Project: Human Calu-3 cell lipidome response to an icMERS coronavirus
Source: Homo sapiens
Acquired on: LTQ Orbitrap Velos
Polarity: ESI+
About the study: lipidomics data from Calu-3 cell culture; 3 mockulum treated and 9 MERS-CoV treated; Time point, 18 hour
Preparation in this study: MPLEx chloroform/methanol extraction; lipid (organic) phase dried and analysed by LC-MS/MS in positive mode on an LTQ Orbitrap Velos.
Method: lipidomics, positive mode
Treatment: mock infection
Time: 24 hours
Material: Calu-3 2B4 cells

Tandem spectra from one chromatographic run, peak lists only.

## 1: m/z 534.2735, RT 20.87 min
| m/z | rel. int. |
|---|---|
| 433.1981 | 100 |
| 478.3032 | 16 |
| 489.1698 | 11 |

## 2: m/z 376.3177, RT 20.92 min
| m/z | rel. int. |
|---|---|
| 279.1759 | 5 |
| 316.2363 | 21 |
| 321.0139 | 100 |
| 358.4206 | 10 |
| 359.4390 | 6 |

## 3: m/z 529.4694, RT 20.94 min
| m/z | rel. int. |
|---|---|
| 164.0525 | 7 |
| 276.3006 | 6 |
| 367.3110 | 7 |
| 383.4589 | 4 |
| 386.3368 | 4 |
| 389.3745 | 12 |
| 401.4093 | 5 |
| 441.2043 | 4 |
| 444.3055 | 6 |
| 469.4052 | 5 |
| 471.4510 | 12 |
| 484.3970 | 7 |
| 487.3114 | 100 |
| 511.3457 | 24 |
| 512.4562 | 29 |

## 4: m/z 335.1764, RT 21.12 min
| m/z | rel. int. |
|---|---|
| 95.0785 | 9 |
| 151.0346 | 10 |
| 175.1718 | 10 |
| 193.1082 | 11 |
| 195.0818 | 13 |
| 205.1450 | 18 |
| 215.1415 | 12 |
| 223.1133 | 13 |
| 235.1866 | 13 |
| 237.1259 | 12 |
| 243.1377 | 55 |
| 261.1621 | 17 |
| 271.2882 | 27 |
| 275.0720 | 17 |
| 279.1671 | 89 |
| 281.2521 | 10 |
| 299.2868 | 21 |
| 317.3307 | 100 |

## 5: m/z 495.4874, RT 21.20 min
| m/z | rel. int. |
|---|---|
| 184.1126 | 4 |
| 242.2309 | 37 |
| 254.2496 | 100 |
| 477.4765 | 17 |
| 478.4374 | 20 |

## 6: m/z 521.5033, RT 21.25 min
| m/z | rel. int. |
|---|---|
| 242.1745 | 17 |
| 245.1519 | 7 |
| 263.1802 | 13 |
| 280.2030 | 100 |
| 503.4301 | 4 |

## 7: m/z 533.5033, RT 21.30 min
| m/z | rel. int. |
|---|---|
| 245.2679 | 6 |
| 254.2051 | 54 |
| 263.2337 | 18 |
| 280.2481 | 100 |
| 515.3942 | 6 |
| 516.4961 | 5 |

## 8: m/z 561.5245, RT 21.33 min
| m/z | rel. int. |
|---|---|
| 245.1660 | 5 |
| 246.1506 | 10 |
| 263.1851 | 8 |
| 264.1822 | 18 |
| 265.1789 | 10 |
| 280.2315 | 53 |
| 281.2180 | 100 |
| 282.2090 | 57 |

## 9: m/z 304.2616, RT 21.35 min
| m/z | rel. int. |
|---|---|
| 135.0506 | 5 |
| 149.1209 | 6 |
| 161.1213 | 4 |
| 177.2122 | 6 |
| 189.2316 | 14 |
| 203.2131 | 7 |
| 245.2955 | 5 |
| 269.2860 | 21 |
| 286.2850 | 12 |
| 287.2843 | 100 |

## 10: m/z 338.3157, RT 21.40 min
| m/z | rel. int. |
|---|---|
| 124.0972 | 7 |
| 172.0123 | 10 |
| 193.0631 | 15 |
| 196.1143 | 23 |
| 212.1010 | 18 |
| 218.0248 | 7 |
| 226.0207 | 9 |
| 234.9973 | 6 |
| 254.2540 | 24 |
| 278.2576 | 18 |
| 279.0760 | 19 |
| 282.1943 | 32 |
| 292.3496 | 9 |
| 296.3111 | 17 |
| 303.3201 | 11 |
| 310.3246 | 18 |
| 320.2302 | 100 |
| 321.3183 | 66 |

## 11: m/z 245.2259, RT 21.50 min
| m/z | rel. int. |
|---|---|
| 81.0680 | 7 |
| 95.1042 | 6 |
| 107.1129 | 6 |
| 109.1316 | 18 |
| 119.0581 | 15 |
| 121.0466 | 26 |
| 123.1298 | 17 |
| 133.0089 | 62 |
| 135.0588 | 31 |
| 147.0880 | 63 |
| 149.0830 | 45 |
| 161.0798 | 100 |
| 163.1088 | 55 |
| 175.0754 | 97 |
| 177.1487 | 15 |
| 189.1354 | 64 |
| 203.2229 | 32 |
| 217.1876 | 32 |

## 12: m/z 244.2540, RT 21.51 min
| m/z | rel. int. |
|---|---|
| 83.0471 | 5 |
| 93.0414 | 8 |
| 95.0575 | 12 |
| 98.0005 | 6 |
| 110.9985 | 9 |
| 119.0504 | 34 |
| 121.1064 | 29 |
| 122.9370 | 10 |
| 133.0458 | 31 |
| 147.1478 | 40 |
| 149.1939 | 14 |
| 161.0489 | 57 |
| 163.0626 | 70 |
| 165.0733 | 11 |
| 175.1525 | 100 |
| 189.1110 | 40 |
| 203.1121 | 16 |
| 217.1731 | 19 |

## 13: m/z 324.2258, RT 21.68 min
| m/z | rel. int. |
|---|---|
| 153.1491 | 12 |
| 166.0846 | 4 |
| 177.2289 | 4 |
| 208.2369 | 4 |
| 210.2617 | 7 |
| 212.2156 | 7 |
| 224.2798 | 4 |
| 265.2354 | 9 |
| 266.2115 | 9 |
| 268.2021 | 5 |
| 289.3281 | 17 |
| 306.2921 | 100 |
| 307.2121 | 28 |

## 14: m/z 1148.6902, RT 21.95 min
| m/z | rel. int. |
|---|---|
| 273.1464 | 5 |
| 313.1895 | 16 |
| 401.2645 | 13 |
| 455.3303 | 6 |
| 473.3579 | 13 |
| 513.3690 | 28 |
| 601.3610 | 11 |
| 655.4781 | 7 |
| 673.4623 | 18 |
| 713.4918 | 29 |
| 801.5836 | 8 |
| 873.5430 | 18 |
| 913.6442 | 23 |
| 1001.5802 | 5 |
| 1041.6667 | 5 |
| 1113.6390 | 100 |
| 1131.8743 | 4 |

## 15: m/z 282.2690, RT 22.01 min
| m/z | rel. int. |
|---|---|
| 246.2269 | 6 |
| 247.1925 | 43 |
| 264.2209 | 17 |
| 265.2298 | 100 |

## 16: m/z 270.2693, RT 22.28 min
| m/z | rel. int. |
|---|---|
| 233.2221 | 6 |
| 234.1978 | 6 |
| 235.1829 | 53 |
| 252.2782 | 13 |
| 253.2306 | 100 |

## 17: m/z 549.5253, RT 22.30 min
| m/z | rel. int. |
|---|---|
| 247.2438 | 4 |
| 263.2660 | 10 |
| 264.2094 | 16 |
| 265.2137 | 8 |
| 268.2556 | 27 |
| 269.2415 | 38 |
| 270.2667 | 23 |
| 280.2688 | 53 |
| 281.2819 | 100 |
| 282.2620 | 62 |
| 531.5199 | 11 |
| 532.5129 | 6 |

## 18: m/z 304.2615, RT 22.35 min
| m/z | rel. int. |
|---|---|
| 93.1046 | 10 |
| 109.1000 | 10 |
| 161.1316 | 11 |
| 174.0996 | 13 |
| 189.1631 | 14 |
| 201.1273 | 33 |
| 202.1310 | 85 |
| 203.1791 | 29 |
| 211.0030 | 9 |
| 222.1846 | 9 |
| 269.2261 | 32 |
| 287.2365 | 100 |

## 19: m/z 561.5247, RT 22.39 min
| m/z | rel. int. |
|---|---|
| 245.1905 | 5 |
| 263.2555 | 8 |
| 264.2497 | 12 |
| 265.1623 | 7 |
| 280.1704 | 51 |
| 281.1990 | 100 |
| 282.2152 | 56 |
| 461.3355 | 4 |
| 526.4562 | 5 |
| 543.5159 | 14 |
| 544.5154 | 18 |

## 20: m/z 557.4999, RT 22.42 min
| m/z | rel. int. |
|---|---|
| 284.3092 | 14 |
| 290.2485 | 10 |
| 295.2262 | 12 |
| 320.3450 | 7 |
| 417.2739 | 6 |
| 429.8259 | 11 |
| 473.2778 | 6 |
| 497.3926 | 9 |
| 498.5319 | 10 |
| 499.3442 | 12 |
| 511.3112 | 10 |
| 512.3414 | 10 |
| 514.4779 | 6 |
| 522.4305 | 21 |
| 523.4998 | 15 |
| 539.3882 | 40 |
| 540.5861 | 100 |
| 541.5980 | 17 |

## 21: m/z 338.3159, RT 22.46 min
| m/z | rel. int. |
|---|---|
| 123.0894 | 7 |
| 180.1948 | 7 |
| 193.2385 | 15 |
| 195.1627 | 8 |
| 212.1197 | 24 |
| 226.1621 | 7 |
| 236.0710 | 11 |
| 251.2417 | 11 |
| 265.1741 | 8 |
| 277.2269 | 13 |
| 278.2582 | 19 |
| 279.2942 | 11 |
| 280.1725 | 21 |
| 292.2804 | 17 |
| 296.2535 | 12 |
| 302.3559 | 40 |
| 320.3823 | 100 |
| 321.3650 | 53 |

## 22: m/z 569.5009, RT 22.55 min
| m/z | rel. int. |
|---|---|
| 328.3641 | 13 |
| 405.3821 | 12 |
| 425.3684 | 13 |
| 439.4170 | 13 |
| 449.3514 | 14 |
| 465.4590 | 60 |
| 482.5481 | 15 |
| 483.3965 | 100 |
| 484.3330 | 18 |
| 509.4392 | 20 |
| 511.7039 | 23 |
| 512.4016 | 12 |
| 520.6424 | 12 |
| 523.6049 | 19 |
| 551.5427 | 76 |
| 552.4963 | 46 |
| 553.5309 | 22 |
| 561.1803 | 31 |

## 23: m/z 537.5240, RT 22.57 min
| m/z | rel. int. |
|---|---|
| 252.1798 | 4 |
| 268.2285 | 55 |
| 269.2458 | 100 |
| 270.2399 | 49 |
| 519.5982 | 4 |
| 520.3218 | 7 |

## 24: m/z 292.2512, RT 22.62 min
| m/z | rel. int. |
|---|---|
| 108.8857 | 79 |
| 172.1656 | 75 |
| 172.2008 | 82 |
| 235.1285 | 82 |
| 236.7588 | 89 |
| 248.2742 | 75 |
| 265.0747 | 100 |
| 289.0392 | 92 |

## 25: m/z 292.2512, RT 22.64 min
| m/z | rel. int. |
|---|---|
| 109.1310 | 5 |
| 149.8074 | 4 |
| 163.1205 | 4 |
| 164.8146 | 8 |
| 166.1295 | 6 |
| 170.0614 | 5 |
| 191.1627 | 10 |
| 210.1202 | 7 |
| 239.1477 | 4 |
| 250.2369 | 7 |
| 257.2388 | 24 |
| 274.3218 | 33 |
| 275.2999 | 100 |
| 276.1326 | 12 |

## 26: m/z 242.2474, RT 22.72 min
| m/z | rel. int. |
|---|---|
| 59.0213 | 4 |
| 88.0389 | 17 |
| 100.9390 | 6 |
| 121.1045 | 5 |
| 158.2015 | 15 |
| 182.1600 | 8 |
| 186.1896 | 13 |
| 197.9798 | 7 |
| 200.2074 | 15 |
| 205.2313 | 6 |
| 224.2225 | 77 |
| 225.2532 | 100 |

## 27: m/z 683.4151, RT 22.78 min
| m/z | rel. int. |
|---|---|
| 273.1531 | 8 |
| 313.2956 | 13 |
| 328.3016 | 6 |
| 401.2273 | 6 |
| 428.2974 | 12 |
| 459.3063 | 4 |
| 473.4584 | 5 |
| 476.3283 | 5 |
| 513.5055 | 7 |
| 528.3401 | 9 |
| 537.3891 | 9 |
| 545.7737 | 33 |
| 565.8810 | 52 |
| 625.5261 | 4 |
| 637.4329 | 9 |
| 638.3806 | 100 |
| 665.9653 | 65 |
| 666.7158 | 6 |

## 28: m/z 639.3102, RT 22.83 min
| m/z | rel. int. |
|---|---|
| 393.0856 | 4 |
| 394.0894 | 8 |
| 395.0917 | 6 |
| 526.1835 | 14 |
| 527.1865 | 30 |
| 582.2456 | 21 |
| 583.2486 | 100 |
| 639.3120 | 15 |

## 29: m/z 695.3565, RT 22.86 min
| m/z | rel. int. |
|---|---|
| 233.1957 | 10 |
| 250.1187 | 10 |
| 269.3289 | 8 |
| 493.2812 | 15 |
| 552.5093 | 11 |
| 597.6217 | 20 |
| 610.3760 | 100 |
| 621.6091 | 9 |
| 625.7186 | 8 |
| 635.6069 | 12 |
| 636.9149 | 23 |
| 637.6025 | 37 |
| 639.3077 | 9 |
| 651.5060 | 9 |
| 663.6810 | 9 |
| 676.8782 | 10 |
| 677.6310 | 30 |
| 678.6207 | 12 |

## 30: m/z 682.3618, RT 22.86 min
| m/z | rel. int. |
|---|---|
| 337.0238 | 10 |
| 393.0866 | 20 |
| 469.1182 | 5 |
| 525.1805 | 42 |
| 526.1840 | 8 |
| 581.2430 | 100 |
| 582.2461 | 22 |
| 637.3059 | 13 |

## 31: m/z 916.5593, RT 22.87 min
| m/z | rel. int. |
|---|---|
| 393.0858 | 9 |
| 525.1796 | 25 |
| 581.2422 | 100 |
| 637.3053 | 26 |

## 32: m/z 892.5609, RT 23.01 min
| m/z | rel. int. |
|---|---|
| 256.2633 | 12 |
| 393.0862 | 8 |
| 525.1807 | 22 |
| 581.2426 | 100 |
| 637.3055 | 29 |

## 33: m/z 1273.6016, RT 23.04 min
| m/z | rel. int. |
|---|---|
| 525.2440 | 19 |
| 581.2852 | 45 |
| 637.3853 | 100 |

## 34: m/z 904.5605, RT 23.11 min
| m/z | rel. int. |
|---|---|
| 393.0865 | 7 |
| 525.1802 | 23 |
| 581.2426 | 100 |
| 637.3054 | 31 |

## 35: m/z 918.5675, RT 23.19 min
| m/z | rel. int. |
|---|---|
| 280.2752 | 5 |
| 281.2852 | 5 |
| 582.3887 | 7 |
| 583.3732 | 4 |
| 637.4715 | 33 |
| 638.4517 | 92 |
| 639.4016 | 100 |

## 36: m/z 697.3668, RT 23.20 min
| m/z | rel. int. |
|---|---|
| 525.1805 | 11 |
| 581.2417 | 100 |
| 599.5045 | 5 |
| 637.3043 | 80 |
| 659.2896 | 13 |

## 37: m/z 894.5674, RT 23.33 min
| m/z | rel. int. |
|---|---|
| 256.2635 | 17 |
| 257.2670 | 14 |
| 493.1127 | 32 |
| 525.1804 | 5 |
| 526.1836 | 11 |
| 527.1861 | 10 |
| 581.2433 | 35 |
| 582.2455 | 100 |
| 583.2484 | 93 |
| 637.3060 | 17 |
| 638.3088 | 63 |
| 639.3114 | 73 |
| 659.2869 | 32 |
| 660.2917 | 4 |

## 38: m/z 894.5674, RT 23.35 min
| m/z | rel. int. |
|---|---|
| 582.2939 | 4 |
| 637.3665 | 24 |
| 638.3762 | 84 |
| 639.3409 | 100 |

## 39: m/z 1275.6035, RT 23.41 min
| m/z | rel. int. |
|---|---|
| 525.2651 | 11 |
| 526.2021 | 18 |
| 527.2491 | 5 |
| 581.3300 | 28 |
| 582.3102 | 42 |
| 583.2982 | 26 |
| 637.3400 | 64 |
| 638.3916 | 100 |
| 639.4366 | 70 |

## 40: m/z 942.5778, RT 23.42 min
| m/z | rel. int. |
|---|---|
| 393.0866 | 7 |
| 525.1807 | 21 |
| 581.2424 | 100 |
| 637.3053 | 30 |

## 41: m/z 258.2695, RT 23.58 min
| m/z | rel. int. |
|---|---|
| 75.0791 | 7 |
| 88.0839 | 100 |
| 89.0697 | 45 |
| 95.0431 | 8 |
| 100.0642 | 12 |
| 102.0849 | 68 |
| 103.0946 | 49 |
| 116.0890 | 39 |
| 117.0680 | 21 |
| 130.9954 | 14 |
| 144.1369 | 14 |
| 145.1243 | 9 |
| 164.1114 | 8 |
| 172.1660 | 9 |
| 173.1046 | 11 |
| 187.2039 | 12 |
| 200.2316 | 8 |
| 215.1830 | 8 |

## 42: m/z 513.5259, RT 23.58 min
| m/z | rel. int. |
|---|---|
| 256.2632 | 53 |
| 257.2668 | 100 |
| 258.2697 | 53 |

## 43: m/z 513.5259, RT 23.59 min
| m/z | rel. int. |
|---|---|
| 256.2661 | 53 |
| 257.2686 | 100 |
| 258.2593 | 54 |

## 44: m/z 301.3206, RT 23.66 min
| m/z | rel. int. |
|---|---|
| 119.9881 | 14 |
| 151.1786 | 6 |
| 175.0571 | 17 |
| 205.1264 | 15 |
| 239.1883 | 18 |
| 243.2371 | 6 |
| 248.2746 | 12 |
| 255.2769 | 10 |
| 259.1005 | 18 |
| 269.1505 | 19 |
| 273.3134 | 17 |
| 283.3250 | 73 |
| 284.2738 | 100 |
| 285.2791 | 9 |

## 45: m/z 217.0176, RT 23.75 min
| m/z | rel. int. |
|---|---|
| 111.0714 | 12 |
| 126.0653 | 14 |
| 130.0814 | 5 |
| 133.0379 | 45 |
| 135.0596 | 9 |
| 147.1317 | 38 |
| 155.0929 | 73 |
| 157.0749 | 70 |
| 157.9561 | 10 |
| 163.1318 | 5 |
| 173.1779 | 68 |
| 175.1751 | 34 |
| 176.1100 | 18 |
| 199.1209 | 100 |

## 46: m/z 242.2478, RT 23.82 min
| m/z | rel. int. |
|---|---|
| 74.0234 | 15 |
| 83.0894 | 4 |
| 85.1000 | 19 |
| 88.0201 | 15 |
| 99.0652 | 10 |
| 111.1518 | 7 |
| 123.1335 | 6 |
| 154.0568 | 9 |
| 172.1899 | 11 |
| 182.1724 | 6 |
| 183.2247 | 8 |
| 197.1469 | 16 |
| 206.1842 | 10 |
| 207.0775 | 35 |
| 209.9346 | 14 |
| 213.1881 | 10 |
| 222.1062 | 6 |
| 225.2285 | 100 |

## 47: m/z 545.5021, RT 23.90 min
| m/z | rel. int. |
|---|---|
| 278.2403 | 79 |
| 290.2596 | 100 |
| 417.2536 | 18 |
| 418.0446 | 5 |
| 487.3535 | 38 |

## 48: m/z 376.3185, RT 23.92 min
| m/z | rel. int. |
|---|---|
| 83.0202 | 13 |
| 85.0761 | 13 |
| 113.0393 | 36 |
| 130.9824 | 100 |
| 135.0394 | 7 |
| 149.1474 | 7 |
| 167.0719 | 5 |
| 179.1752 | 6 |
| 275.3296 | 9 |
| 293.1469 | 6 |
| 299.1740 | 5 |
| 316.3112 | 8 |
| 318.2624 | 6 |
| 320.2650 | 6 |
| 331.2960 | 11 |
| 357.3159 | 9 |
| 358.3357 | 36 |
| 359.2568 | 18 |

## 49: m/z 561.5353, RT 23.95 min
| m/z | rel. int. |
|---|---|
| 250.1227 | 5 |
| 256.2563 | 21 |
| 264.1506 | 5 |
| 271.2597 | 10 |
| 279.3176 | 6 |
| 289.3145 | 24 |
| 294.3136 | 14 |
| 306.2640 | 100 |
| 352.4224 | 15 |
| 427.7072 | 5 |
| 433.7241 | 12 |
| 443.4160 | 5 |
| 461.4214 | 4 |
| 477.3040 | 10 |
| 501.3919 | 11 |
| 503.4566 | 11 |
| 543.6259 | 32 |
| 544.5748 | 11 |

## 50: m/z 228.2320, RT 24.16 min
| m/z | rel. int. |
|---|---|
| 95.1068 | 5 |
| 102.0069 | 7 |
| 129.9070 | 6 |
| 151.0406 | 10 |
| 175.1777 | 12 |
| 175.8309 | 4 |
| 193.1374 | 72 |
| 210.1424 | 23 |
| 211.0960 | 100 |

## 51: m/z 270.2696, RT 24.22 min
| m/z | rel. int. |
|---|---|
| 169.1735 | 5 |
| 213.1814 | 4 |
| 217.2351 | 14 |
| 228.2278 | 16 |
| 253.2709 | 100 |
| 254.2296 | 4 |

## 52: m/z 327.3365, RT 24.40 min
| m/z | rel. int. |
|---|---|
| 98.9836 | 100 |
| 139.8538 | 24 |
| 174.9926 | 31 |
| 269.0148 | 28 |

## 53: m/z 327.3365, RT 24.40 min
| m/z | rel. int. |
|---|---|
| 133.0542 | 10 |
| 174.9723 | 9 |
| 197.1070 | 15 |
| 205.1842 | 13 |
| 209.0869 | 23 |
| 211.1346 | 10 |
| 233.1899 | 7 |
| 251.0514 | 100 |
| 253.2919 | 10 |
| 255.2067 | 13 |
| 267.1799 | 27 |
| 281.2115 | 8 |
| 282.2456 | 39 |
| 283.1879 | 19 |
| 285.2899 | 6 |
| 291.3468 | 7 |
| 309.2685 | 85 |
| 310.3333 | 7 |

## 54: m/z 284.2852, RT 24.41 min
| m/z | rel. int. |
|---|---|
| 247.2376 | 6 |
| 248.2099 | 21 |
| 249.2128 | 51 |
| 266.2391 | 41 |
| 267.2299 | 100 |

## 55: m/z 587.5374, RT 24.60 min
| m/z | rel. int. |
|---|---|
| 208.0898 | 4 |
| 271.3138 | 21 |
| 282.2487 | 52 |
| 289.2982 | 35 |
| 292.1410 | 7 |
| 306.2306 | 100 |
| 309.1737 | 5 |
| 383.1057 | 6 |
| 390.1764 | 7 |
| 446.0702 | 26 |
| 446.8859 | 15 |
| 494.3635 | 4 |
| 499.4250 | 5 |
| 526.1710 | 5 |
| 527.2979 | 6 |
| 553.5092 | 5 |
| 569.4682 | 53 |
| 570.4679 | 6 |

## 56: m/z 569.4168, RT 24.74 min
| m/z | rel. int. |
|---|---|
| 284.2661 | 7 |
| 285.3144 | 9 |
| 288.2831 | 100 |
| 311.3635 | 8 |
| 509.3669 | 12 |
| 551.5809 | 25 |
| 552.4828 | 5 |

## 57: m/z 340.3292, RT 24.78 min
| m/z | rel. int. |
|---|---|
| 95.0853 | 7 |
| 123.8697 | 7 |
| 128.9535 | 10 |
| 169.7909 | 7 |
| 255.9329 | 7 |
| 267.2680 | 100 |
| 280.2995 | 14 |
| 281.0060 | 7 |
| 298.3105 | 38 |
| 299.0794 | 7 |
| 312.3255 | 56 |
| 322.3116 | 10 |

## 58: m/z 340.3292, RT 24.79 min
| m/z | rel. int. |
|---|---|
| 122.9709 | 6 |
| 127.0726 | 6 |
| 150.1193 | 6 |
| 153.9476 | 5 |
| 182.0941 | 7 |
| 185.1063 | 7 |
| 233.2605 | 8 |
| 242.1142 | 8 |
| 244.0372 | 8 |
| 250.1605 | 10 |
| 251.3114 | 7 |
| 267.2603 | 100 |
| 280.3070 | 66 |
| 281.2751 | 10 |
| 283.2243 | 16 |
| 284.1458 | 11 |
| 294.3199 | 6 |
| 304.3802 | 24 |

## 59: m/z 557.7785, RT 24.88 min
| m/z | rel. int. |
|---|---|
| 294.3073 | 16 |
| 362.0794 | 9 |
| 409.4839 | 15 |
| 416.1225 | 12 |
| 417.1233 | 28 |
| 437.0165 | 13 |
| 460.2882 | 12 |
| 469.3087 | 13 |
| 497.3688 | 23 |
| 512.5457 | 21 |
| 513.5934 | 13 |
| 515.2775 | 80 |
| 521.6860 | 18 |
| 523.6086 | 13 |
| 529.5880 | 11 |
| 539.4197 | 51 |
| 540.4408 | 100 |
| 541.4597 | 17 |

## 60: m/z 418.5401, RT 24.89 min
| m/z | rel. int. |
|---|---|
| 119.0415 | 12 |
| 129.0558 | 17 |
| 135.0686 | 10 |
| 136.9311 | 14 |
| 163.7987 | 14 |
| 181.0251 | 21 |
| 184.9022 | 12 |
| 201.1123 | 41 |
| 276.1431 | 10 |
| 319.7907 | 12 |
| 320.2258 | 100 |
| 321.2269 | 20 |
| 328.1175 | 12 |
| 338.2393 | 29 |
| 339.2443 | 13 |
| 395.8121 | 13 |
| 401.3350 | 14 |
| 413.1324 | 10 |
